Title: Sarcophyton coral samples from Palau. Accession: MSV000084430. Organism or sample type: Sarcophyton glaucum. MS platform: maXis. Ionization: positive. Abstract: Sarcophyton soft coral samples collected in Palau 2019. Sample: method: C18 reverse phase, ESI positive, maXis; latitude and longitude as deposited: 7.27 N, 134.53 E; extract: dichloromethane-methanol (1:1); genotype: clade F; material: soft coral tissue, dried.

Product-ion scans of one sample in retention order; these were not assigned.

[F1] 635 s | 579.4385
|mz|RA [%]|
|-----|-----|
|223.077|3|
|323.189|43|
|324.191|9|
|325.204|38|
|326.210|6|
|327.219|2|
|577.361|3|
|577.418|6|
|577.490|2|
|579.438|100|

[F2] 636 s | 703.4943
|mz|RA [%]|
|-----|-----|
|172.999|58|
|297.207|22|
|357.232|20|
|429.236|13|
|447.246|100|
|448.249|36|
|641.510|28|
|642.522|12|
|701.539|22|
|703.496|13|

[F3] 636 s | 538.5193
|mz|RA [%]|
|-----|-----|
|252.254|10|
|253.257|3|
|264.255|100|
|265.259|20|
|282.267|18|
|283.270|6|

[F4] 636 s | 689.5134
|mz|RA [%]|
|-----|-----|
|432.257|25|
|433.266|100|
|434.271|29|
|435.275|6|
|577.371|9|
|630.550|7|
|686.446|36|
|686.545|38|
|687.455|14|
|687.555|22|

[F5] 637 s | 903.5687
|mz|RA [%]|
|-----|-----|
|537.249|23|
|538.255|41|
|565.245|39|
|566.247|16|
|607.257|19|
|625.266|100|
|626.269|40|
|885.558|28|
|886.559|17|
|903.569|92|

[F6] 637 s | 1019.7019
|mz|RA [%]|
|-----|-----|
|690.189|1|
|691.193|1|
|703.495|11|
|704.497|6|
|705.506|1|
|761.480|3|
|762.480|1|
|763.467|1|
|765.477|1|
|1019.701|100|

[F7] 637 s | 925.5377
|mz|RA [%]|
|-----|-----|
|525.210|33|
|543.224|39|
|560.226|70|
|561.230|35|
|587.215|84|
|588.219|38|
|629.226|50|
|646.227|100|
|647.232|71|
|648.231|37|

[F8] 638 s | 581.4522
|mz|RA [%]|
|-----|-----|
|282.270|4|
|303.223|4|
|323.188|24|
|324.191|4|
|325.203|100|
|326.206|27|
|327.181|4|
|578.595|4|
|579.439|56|
|581.451|94|

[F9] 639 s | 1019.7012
|mz|RA [%]|
|-----|-----|
|703.496|12|
|704.496|5|
|705.497|3|
|761.477|10|
|762.477|6|
|763.461|3|
|765.478|8|
|766.476|3|
|1017.708|5|
|1019.700|100|

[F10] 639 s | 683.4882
|mz|RA [%]|
|-----|-----|
|360.280|19|
|383.247|18|
|399.243|82|
|400.247|15|
|424.278|34|
|616.529|31|
|617.529|17|
|680.529|100|
|681.534|51|
|683.491|94|

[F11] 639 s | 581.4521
|mz|RA [%]|
|-----|-----|
|163.050|4|
|323.187|100|
|324.190|14|
|325.204|33|
|326.206|8|
|327.220|17|
|578.583|12|
|579.310|5|
|579.437|47|
|581.453|50|

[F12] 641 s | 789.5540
|mz|RA [%]|
|-----|-----|
|207.084|3|
|279.074|12|
|297.084|4|
|617.405|3|
|677.425|4|
|729.529|9|
|730.532|4|
|786.591|12|
|787.592|8|
|789.553|100|

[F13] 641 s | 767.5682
|mz|RA [%]|
|-----|-----|
|123.015|4|
|184.052|5|
|279.073|7|
|335.210|5|
|511.323|34|
|512.322|4|
|764.549|5|
|765.531|5|
|765.583|9|
|767.565|100|

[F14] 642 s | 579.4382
|mz|RA [%]|
|-----|-----|
|323.188|100|
|324.191|21|
|325.201|6|
|341.199|3|
|579.436|12|

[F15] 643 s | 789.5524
|mz|RA [%]|
|-----|-----|
|251.079|3|
|279.073|9|
|297.084|9|
|617.405|4|
|677.427|3|
|729.534|8|
|730.540|4|
|786.591|11|
|787.593|9|
|789.552|100|

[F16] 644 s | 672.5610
|mz|RA [%]|
|-----|-----|
|90.004|4|
|108.018|25|
|334.302|8|
|352.312|100|
|353.315|23|
|398.302|5|
|416.313|38|
|417.316|11|

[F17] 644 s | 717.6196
|mz|RA [%]|
|-----|-----|
|90.004|4|
|108.017|23|
|334.302|4|
|352.312|100|
|353.315|22|
|398.301|7|
|416.313|88|
|417.316|26|
|418.315|7|

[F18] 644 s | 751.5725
|mz|RA [%]|
|-----|-----|
|438.292|2|
|469.308|4|
|630.545|3|
|631.544|2|
|694.545|20|
|695.544|9|
|696.539|2|
|748.566|3|
|749.540|3|
|751.572|100|

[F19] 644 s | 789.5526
|mz|RA [%]|
|-----|-----|
|233.064|5|
|279.073|13|
|297.086|9|
|617.400|4|
|677.424|4|
|729.530|11|
|730.533|4|
|786.588|12|
|787.593|9|
|789.552|100|

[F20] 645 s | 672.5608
|mz|RA [%]|
|-----|-----|
|90.005|4|
|108.018|23|
|334.300|6|
|352.312|100|
|353.316|25|
|354.317|3|
|398.301|5|
|416.312|38|
|417.315|10|
|422.301|4|

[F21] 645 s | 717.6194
|mz|RA [%]|
|-----|-----|
|108.017|21|
|334.300|4|
|352.312|100|
|353.316|24|
|354.321|5|
|398.303|8|
|416.313|87|
|417.317|20|
|418.315|5|

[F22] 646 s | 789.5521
|mz|RA [%]|
|-----|-----|
|233.063|4|
|251.077|5|
|279.073|20|
|280.076|4|
|297.085|14|
|729.531|10|
|730.542|4|
|786.591|12|
|787.593|10|
|789.551|100|

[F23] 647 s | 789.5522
|mz|RA [%]|
|-----|-----|
|233.063|7|
|251.078|4|
|279.072|29|
|280.075|5|
|297.085|21|
|313.263|4|
|729.531|10|
|786.596|15|
|787.593|7|
|789.553|100|

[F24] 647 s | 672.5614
|mz|RA [%]|
|-----|-----|
|90.003|6|
|108.018|20|
|352.312|100|
|353.316|28|
|416.313|40|
|417.316|8|
|604.528|12|
|669.542|9|
|669.573|9|
|670.576|6|

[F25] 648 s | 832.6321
|mz|RA [%]|
|-----|-----|
|404.345|2|
|513.432|2|
|523.230|1|
|541.243|1|
|663.497|2|
|694.539|3|
|695.536|1|
|829.621|1|
|830.663|2|
|832.629|100|

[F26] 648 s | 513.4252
|mz|RA [%]|
|-----|-----|
|163.051|1|
|209.064|2|
|223.076|1|
|256.248|2|
|283.250|6|
|284.258|2|
|510.280|1|
|511.208|2|
|511.279|1|
|513.424|100|

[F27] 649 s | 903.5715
|mz|RA [%]|
|-----|-----|
|538.255|17|
|591.259|100|
|592.262|37|
|623.286|29|
|625.265|54|
|626.266|21|
|869.558|15|
|885.555|15|
|901.587|29|
|903.568|57|

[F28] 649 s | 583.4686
|mz|RA [%]|
|-----|-----|
|264.254|11|
|282.266|11|
|284.285|13|
|300.279|16|
|327.218|34|
|546.521|15|
|564.536|29|
|566.548|18|
|581.452|20|
|583.468|100|

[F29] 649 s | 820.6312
|mz|RA [%]|
|-----|-----|
|753.546|4|
|754.560|2|
|755.550|1|
|763.513|3|
|764.515|1|
|817.603|1|
|818.590|1|
|818.626|1|
|820.630|100|

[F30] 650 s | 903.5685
|mz|RA [%]|
|-----|-----|
|537.247|19|
|538.255|30|
|565.242|28|
|591.260|38|
|607.254|18|
|625.266|100|
|626.269|40|
|885.556|24|
|886.559|18|
|903.569|100|

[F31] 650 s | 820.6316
|mz|RA [%]|
|-----|-----|
|753.554|1|
|754.556|1|
|763.515|2|
|764.518|1|
|817.601|1|
|818.617|1|
|820.630|100|

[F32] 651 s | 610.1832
|mz|RA [%]|
|-----|-----|
|149.020|15|
|221.067|22|
|239.079|41|
|281.037|15|
|284.997|36|
|299.050|37|
|355.061|100|
|356.061|32|
|357.059|21|
|418.990|15|

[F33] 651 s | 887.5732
|mz|RA [%]|
|-----|-----|
|531.237|13|
|549.248|8|
|559.232|10|
|591.260|100|
|592.263|41|
|608.262|14|
|609.270|48|
|610.274|19|
|869.563|10|
|887.572|22|

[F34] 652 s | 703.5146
|mz|RA [%]|
|-----|-----|
|304.145|1|
|434.286|1|
|479.257|4|
|480.263|1|
|591.386|15|
|592.390|5|
|593.393|1|
|700.551|1|
|701.558|1|
|703.515|100|

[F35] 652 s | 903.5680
|mz|RA [%]|
|-----|-----|
|538.256|40|
|565.246|25|
|591.260|21|
|607.253|21|
|625.266|100|
|626.269|33|
|628.241|20|
|631.252|34|
|885.561|25|
|903.567|92|

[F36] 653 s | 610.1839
|mz|RA [%]|
|-----|-----|
|149.020|16|
|221.067|22|
|239.079|38|
|266.984|18|
|281.037|16|
|284.996|41|
|299.049|36|
|355.061|100|
|356.062|36|
|357.059|21|

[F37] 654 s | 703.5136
|mz|RA [%]|
|-----|-----|
|350.151|1|
|462.275|1|
|479.258|4|
|480.261|1|
|591.386|18|
|592.388|5|
|593.395|1|
|700.551|1|
|701.567|2|
|703.513|100|

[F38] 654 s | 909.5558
|mz|RA [%]|
|-----|-----|
|537.224|24|
|555.235|20|
|556.238|9|
|581.217|15|
|587.265|15|
|613.241|20|
|631.253|95|
|632.255|42|
|633.258|9|
|909.556|100|

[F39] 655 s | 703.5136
|mz|RA [%]|
|-----|-----|
|322.156|1|
|479.258|5|
|480.262|1|
|591.385|16|
|592.391|7|
|593.395|1|
|700.558|1|
|701.439|1|
|701.572|3|
|703.513|100|

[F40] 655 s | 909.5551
|mz|RA [%]|
|-----|-----|
|537.225|25|
|538.227|13|
|555.234|22|
|556.238|10|
|581.214|16|
|587.264|19|
|613.242|21|
|631.253|100|
|632.257|45|
|909.555|97|

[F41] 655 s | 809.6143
|mz|RA [%]|
|-----|-----|
|123.012|1|
|226.932|1|
|261.057|1|
|437.186|1|
|527.352|1|
|553.325|1|
|806.607|1|
|807.498|1|
|807.598|1|
|809.614|100|

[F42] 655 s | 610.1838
|mz|RA [%]|
|-----|-----|
|149.020|21|
|221.064|25|
|239.078|44|
|284.998|42|
|299.048|30|
|300.048|19|
|329.235|18|
|355.060|100|
|356.062|37|
|357.060|19|

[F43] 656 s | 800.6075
|mz|RA [%]|
|-----|-----|
|104.076|15|
|132.075|9|
|133.077|1|
|157.100|2|
|262.242|2|
|276.252|1|
|544.357|1|
|797.590|2|
|798.594|8|
|800.606|100|

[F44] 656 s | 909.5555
|mz|RA [%]|
|-----|-----|
|537.225|29|
|538.229|9|
|555.234|22|
|556.241|8|
|581.216|16|
|587.264|15|
|613.244|20|
|631.253|100|
|632.257|36|
|909.554|85|

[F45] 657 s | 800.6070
|mz|RA [%]|
|-----|-----|
|104.076|18|
|132.074|6|
|178.084|3|
|262.241|2|
|472.364|1|
|669.544|1|
|797.401|2|
|797.595|3|
|798.592|4|
|800.607|100|

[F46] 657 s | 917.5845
|mz|RA [%]|
|-----|-----|
|552.274|12|
|565.241|11|
|579.258|36|
|580.263|14|
|607.253|24|
|639.282|73|
|640.287|29|
|885.558|43|
|886.562|28|
|917.583|100|

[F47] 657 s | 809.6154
|mz|RA [%]|
|-----|-----|
|137.032|3|
|337.150|2|
|423.226|3|
|553.318|3|
|554.343|3|
|739.580|3|
|806.586|3|
|807.587|4|
|807.632|3|
|809.613|100|

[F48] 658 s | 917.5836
|mz|RA [%]|
|-----|-----|
|552.272|14|
|565.243|14|
|579.260|38|
|580.264|20|
|607.255|27|
|639.282|70|
|640.284|30|
|885.557|45|
|886.560|28|
|917.583|100|

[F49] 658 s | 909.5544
|mz|RA [%]|
|-----|-----|
|537.224|24|
|538.229|10|
|555.234|20|
|581.216|16|
|587.262|15|
|613.246|19|
|631.253|100|
|632.258|43|
|633.259|9|
|909.554|86|

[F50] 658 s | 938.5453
|mz|RA [%]|
|-----|-----|
|555.187|13|
|601.229|100|
|602.232|52|
|603.231|26|
|628.217|10|
|629.225|12|
|660.244|15|
|661.246|9|
|879.531|11|
|938.544|8|

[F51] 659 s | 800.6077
|mz|RA [%]|
|-----|-----|
|104.076|18|
|105.079|2|
|132.075|9|
|178.087|2|
|262.241|2|
|472.369|1|
|544.368|1|
|797.588|3|
|798.575|1|
|800.608|100|

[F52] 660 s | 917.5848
|mz|RA [%]|
|-----|-----|
|552.272|14|
|565.244|16|
|579.260|46|
|580.265|22|
|607.255|29|
|639.282|78|
|640.285|32|
|885.558|43|
|886.561|27|
|917.584|100|

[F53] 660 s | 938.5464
|mz|RA [%]|
|-----|-----|
|555.187|11|
|601.230|100|
|602.232|51|
|603.231|24|
|629.225|14|
|660.245|15|
|661.247|11|
|879.532|9|
|880.535|7|
|938.546|8|

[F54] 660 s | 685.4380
|mz|RA [%]|
|-----|-----|
|685.437|100|

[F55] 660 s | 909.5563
|mz|RA [%]|
|-----|-----|
|537.227|25|
|538.230|11|
|555.236|20|
|581.218|14|
|587.264|14|
|613.243|19|
|614.249|7|
|631.252|100|
|632.257|39|
|909.555|79|

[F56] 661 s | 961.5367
|mz|RA [%]|
|-----|-----|
|579.223|53|
|580.226|26|
|623.211|100|
|624.215|50|
|625.214|29|
|651.207|51|
|652.210|29|
|682.225|86|
|683.231|57|
|684.230|26|

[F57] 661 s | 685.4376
|mz|RA [%]|
|-----|-----|
|685.437|100|

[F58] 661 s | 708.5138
|mz|RA [%]|
|-----|-----|
|439.199|16|
|495.263|81|
|496.267|25|
|551.327|100|
|552.330|37|
|607.391|93|
|608.394|40|
|609.397|8|
|663.454|75|
|664.459|35|

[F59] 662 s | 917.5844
|mz|RA [%]|
|-----|-----|
|565.242|17|
|579.261|43|
|580.268|23|
|607.254|18|
|608.259|16|
|639.282|84|
|640.287|43|
|885.558|35|
|886.561|16|
|917.587|100|

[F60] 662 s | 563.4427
|mz|RA [%]|
|-----|-----|
|95.016|6|
|145.075|5|
|169.075|5|
|189.145|4|
|307.191|16|
|308.195|5|
|309.207|4|
|560.529|9|
|561.394|9|
|563.443|100|

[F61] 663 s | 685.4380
|mz|RA [%]|
|-----|-----|
|685.438|100|

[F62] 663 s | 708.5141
|mz|RA [%]|
|-----|-----|
|439.198|14|
|495.263|85|
|496.266|27|
|551.328|100|
|552.331|40|
|607.392|98|
|608.395|43|
|663.455|74|
|664.459|36|
|665.463|8|

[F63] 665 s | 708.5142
|mz|RA [%]|
|-----|-----|
|439.199|16|
|495.263|93|
|496.267|29|
|551.328|100|
|552.331|36|
|607.392|93|
|608.395|39|
|663.455|71|
|664.458|33|
|665.460|8|

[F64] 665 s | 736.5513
|mz|RA [%]|
|-----|-----|
|74.060|11|
|416.306|20|
|417.311|8|
|480.309|23|
|481.311|10|
|669.545|36|
|670.545|12|
|672.553|24|
|673.554|10|
|736.555|100|

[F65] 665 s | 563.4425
|mz|RA [%]|
|-----|-----|
|145.076|5|
|159.094|6|
|171.096|4|
|307.192|29|
|308.195|7|
|560.520|78|
|561.365|4|
|561.396|4|
|561.525|19|
|563.442|100|

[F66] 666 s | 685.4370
|mz|RA [%]|
|-----|-----|
|431.250|2|
|685.437|100|

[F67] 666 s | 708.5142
|mz|RA [%]|
|-----|-----|
|439.200|10|
|495.263|88|
|496.265|26|
|551.327|100|
|552.331|31|
|607.391|86|
|608.394|33|
|639.500|9|
|663.453|72|
|664.458|34|

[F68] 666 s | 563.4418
|mz|RA [%]|
|-----|-----|
|95.017|5|
|149.071|3|
|307.191|17|
|308.193|7|
|559.516|3|
|560.519|100|
|561.522|27|
|563.442|97|

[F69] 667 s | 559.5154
|mz|RA [%]|
|-----|-----|
|307.194|2|
|557.456|1|
|559.515|100|

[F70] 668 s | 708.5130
|mz|RA [%]|
|-----|-----|
|438.294|14|
|495.262|83|
|496.266|32|
|551.326|100|
|552.332|41|
|607.391|87|
|608.394|41|
|644.560|15|
|663.454|80|
|664.457|35|

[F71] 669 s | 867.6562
|mz|RA [%]|
|-----|-----|
|237.092|1|
|559.513|2|
|560.534|1|
|563.450|2|
|799.572|4|
|800.578|2|
|811.471|2|
|865.428|1|
|865.667|2|
|867.657|100|

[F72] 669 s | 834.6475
|mz|RA [%]|
|-----|-----|
|496.318|1|
|834.647|100|

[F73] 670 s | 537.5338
|mz|RA [%]|
|-----|-----|
|281.282|18|
|282.267|100|
|283.269|23|
|299.294|19|
|300.296|5|

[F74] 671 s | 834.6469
|mz|RA [%]|
|-----|-----|
|496.323|1|
|834.647|100|

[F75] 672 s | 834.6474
|mz|RA [%]|
|-----|-----|
|834.647|100|

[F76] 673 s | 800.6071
|mz|RA [%]|
|-----|-----|
|86.064|1|
|104.076|18|
|132.074|6|
|472.366|2|
|565.457|2|
|797.608|3|
|797.674|2|
|798.458|1|
|798.597|6|
|800.608|100|

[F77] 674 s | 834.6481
|mz|RA [%]|
|-----|-----|
|496.320|1|
|834.648|100|

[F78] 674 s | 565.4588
|mz|RA [%]|
|-----|-----|
|237.096|4|
|282.263|6|
|309.207|7|
|311.224|6|
|335.175|3|
|562.522|3|
|563.325|9|
|563.380|7|
|563.446|17|
|565.458|100|

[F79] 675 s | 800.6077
|mz|RA [%]|
|-----|-----|
|104.076|15|
|132.075|7|
|178.085|2|
|472.361|2|
|544.366|1|
|565.468|2|
|796.595|2|
|797.587|7|
|798.575|3|
|800.608|100|

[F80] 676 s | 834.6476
|mz|RA [%]|
|-----|-----|
|563.475|1|
|779.516|1|
|831.594|1|
|832.639|1|
|834.648|100|

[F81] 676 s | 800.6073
|mz|RA [%]|
|-----|-----|
|104.076|20|
|105.078|2|
|132.076|7|
|178.086|3|
|237.093|2|
|565.462|2|
|797.423|2|
|797.609|5|
|798.599|3|
|800.606|100|

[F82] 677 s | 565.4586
|mz|RA [%]|
|-----|-----|
|147.092|3|
|264.253|3|
|265.259|3|
|267.257|3|
|282.264|3|
|307.195|5|
|309.208|5|
|563.373|3|
|563.442|9|
|565.458|100|

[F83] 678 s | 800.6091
|mz|RA [%]|
|-----|-----|
|86.063|2|
|104.076|15|
|132.074|7|
|178.089|2|
|565.459|6|
|566.461|3|
|797.597|4|
|798.588|3|
|798.653|2|
|800.608|100|

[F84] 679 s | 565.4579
|mz|RA [%]|
|-----|-----|
|107.055|5|
|264.255|15|
|282.267|4|
|283.192|4|
|307.192|13|
|308.199|4|
|309.207|8|
|563.366|6|
|563.441|28|
|565.458|100|

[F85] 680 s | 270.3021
|mz|RA [%]|
|-----|-----|
|102.096|3|
|184.183|5|
|185.191|2|
|186.201|42|
|187.204|6|
|226.237|8|
|230.122|3|
|268.151|2|
|270.301|100|

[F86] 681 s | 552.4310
|mz|RA [%]|
|-----|-----|
|119.056|10|
|133.074|9|
|157.077|12|
|171.095|9|
|205.139|32|
|336.235|16|
|459.357|13|
|472.368|28|
|473.371|9|
|550.627|100|

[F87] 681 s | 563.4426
|mz|RA [%]|
|-----|-----|
|135.092|5|
|159.094|4|
|285.208|4|
|307.192|25|
|308.197|6|
|309.206|8|
|560.518|34|
|561.361|5|
|561.525|12|
|563.443|100|

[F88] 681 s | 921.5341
|mz|RA [%]|
|-----|-----|
|625.221|100|
|626.224|38|
|627.220|38|
|628.221|10|
|643.231|38|
|644.233|20|
|645.231|18|
|903.520|11|
|919.690|46|
|921.538|11|

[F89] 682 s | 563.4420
|mz|RA [%]|
|-----|-----|
|119.056|3|
|267.251|3|
|307.191|21|
|308.195|6|
|309.205|3|
|560.517|25|
|561.362|3|
|561.396|3|
|561.522|7|
|563.442|100|

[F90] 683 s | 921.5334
|mz|RA [%]|
|-----|-----|
|551.263|26|
|552.267|22|
|625.223|100|
|626.223|52|
|627.221|45|
|643.230|48|
|644.232|27|
|645.232|16|
|918.590|19|
|919.691|39|

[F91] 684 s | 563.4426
|mz|RA [%]|
|-----|-----|
|105.038|1|
|119.057|3|
|133.073|1|
|159.095|2|
|307.192|4|
|309.209|3|
|560.519|13|
|561.369|2|
|561.522|4|
|563.442|100|

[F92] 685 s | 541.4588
|mz|RA [%]|
|-----|-----|
|123.014|6|
|179.087|4|
|181.062|4|
|197.058|7|
|223.075|7|
|256.248|4|
|282.268|8|
|539.239|5|
|539.274|6|
|541.456|100|

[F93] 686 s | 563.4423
|mz|RA [%]|
|-----|-----|
|119.058|3|
|133.075|3|
|145.076|2|
|158.938|2|
|173.110|2|
|307.189|6|
|560.520|35|
|561.362|5|
|561.523|6|
|563.443|100|

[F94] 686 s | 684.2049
|mz|RA [%]|
|-----|-----|
|221.066|23|
|225.025|36|
|239.079|48|
|299.051|23|
|341.008|37|
|355.062|61|
|359.020|100|
|360.021|36|
|429.084|57|
|430.085|28|

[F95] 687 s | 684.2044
|mz|RA [%]|
|-----|-----|
|221.067|25|
|225.026|39|
|239.079|43|
|284.996|24|
|299.051|24|
|341.009|36|
|355.061|56|
|359.021|100|
|360.020|30|
|429.083|55|

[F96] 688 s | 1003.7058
|mz|RA [%]|
|-----|-----|
|339.183|9|
|431.251|6|
|747.461|100|
|748.467|51|
|749.470|12|
|1003.705|32|

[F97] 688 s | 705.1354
|mz|RA [%]|
|-----|-----|
|335.178|19|
|336.319|61|
|337.319|20|
|400.314|25|
|495.263|29|
|551.327|60|
|607.391|35|
|663.454|28|
|702.517|20|
|705.134|100|

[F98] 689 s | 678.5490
|mz|RA [%]|
|-----|-----|
|331.253|3|
|358.301|16|
|359.305|4|
|422.301|38|
|423.305|9|
|424.298|3|
|614.549|31|
|615.553|13|
|616.553|3|
|678.548|100|

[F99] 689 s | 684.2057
|mz|RA [%]|
|-----|-----|
|225.025|34|
|239.078|32|
|299.049|25|
|341.008|39|
|355.060|48|
|356.060|22|
|359.019|100|
|360.022|29|
|429.085|50|
|681.554|38|

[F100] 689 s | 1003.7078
|mz|RA [%]|
|-----|-----|
|339.183|9|
|431.252|8|
|747.462|100|
|748.466|50|
|749.467|14|
|750.477|4|
|1003.706|26|
